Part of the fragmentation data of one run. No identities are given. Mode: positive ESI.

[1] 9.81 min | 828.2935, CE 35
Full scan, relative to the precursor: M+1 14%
288.173;8, 306.178;9, 324.168;25, 342.236;8, 450.218;4, 468.249;10, 486.310;35, 504.326;12, 630.220;13, 648.237;100, 666.326;35, 701.392;3, 787.237;8, 792.352;4, 810.186;26

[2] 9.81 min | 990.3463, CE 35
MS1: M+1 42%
288.192;3, 306.272;8, 450.275;6, 468.209;14, 486.275;17, 612.183;5, 630.209;9, 648.248;28, 774.145;3, 792.355;30, 810.296;32, 828.337;10, 906.248;8, 936.285;3, 954.129;9, 972.309;100

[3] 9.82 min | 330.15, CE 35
240.168;5, 249.006;23, 284.863;5, 288.208;16, 303.171;21, 304.240;5, 312.198;89, 318.205;5, 321.085;100, 321.773;3

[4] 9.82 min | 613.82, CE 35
232.139;18, 396.238;11, 415.266;14, 425.335;14, 490.082;8, 499.685;13, 523.803;10, 543.030;14, 545.131;12, 553.860;13, 559.020;18, 562.231;14, 573.606;17, 577.195;14, 578.190;9, 581.056;11, 582.898;20, 585.418;13, 587.348;9, 590.273;9, 592.107;18, 593.512;12, 595.531;95, 596.388;37, 600.047;100, 602.056;18, 604.529;21, 605.405;20

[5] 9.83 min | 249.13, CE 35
114.860;4, 172.962;18, 231.113;23, 240.093;100, 241.128;3

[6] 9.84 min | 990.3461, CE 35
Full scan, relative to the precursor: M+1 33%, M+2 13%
288.201;3, 306.228;9, 468.259;11, 486.261;15, 630.261;12, 648.307;22, 666.285;5, 792.229;22, 810.303;29, 828.265;3, 906.197;4, 936.179;5, 954.271;11, 972.379;100

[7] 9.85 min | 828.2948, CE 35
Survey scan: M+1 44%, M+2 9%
288.258;5, 306.194;11, 324.110;29, 342.214;3, 432.321;4, 450.351;4, 468.150;12, 486.197;33, 504.140;8, 630.310;13, 648.310;100, 666.227;14, 706.306;4, 746.862;4, 787.519;11, 792.149;7, 810.215;43

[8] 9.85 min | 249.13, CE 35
172.993;25, 230.998;21, 240.058;100

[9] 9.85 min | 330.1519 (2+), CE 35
240.077;6, 248.972;26, 285.063;9, 288.185;15, 294.124;3, 303.073;15, 312.094;79, 321.075;100, 321.799;4, 497.518;6

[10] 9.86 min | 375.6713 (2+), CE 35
294.755;3, 333.802;34, 348.792;20, 357.702;24, 366.648;100

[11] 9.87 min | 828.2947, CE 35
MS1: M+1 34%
288.207;8, 306.215;14, 324.215;16, 342.154;5, 468.230;17, 486.228;31, 504.229;6, 612.287;6, 630.345;22, 648.222;100, 666.283;16, 742.283;3, 792.254;5, 810.238;62

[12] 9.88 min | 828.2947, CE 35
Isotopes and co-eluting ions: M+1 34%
242.158;5, 289.072;7, 306.268;8, 324.206;30, 325.107;12, 342.243;7, 450.238;14, 468.001;30, 469.363;16, 486.208;43, 487.251;20, 564.972;5, 574.108;5, 630.288;19, 631.194;11, 648.195;89, 649.340;74, 666.094;9, 666.938;5, 667.559;6, 689.610;5, 744.380;5, 745.322;8, 790.244;8, 792.278;15, 793.437;14, 810.323;100, 811.292;55

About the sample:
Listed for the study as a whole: food metagenome, blank sample
MS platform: LTQ-FT (Thermo Fisher Scientific)
Sample: food: Honey; organism: food metagenome
Study: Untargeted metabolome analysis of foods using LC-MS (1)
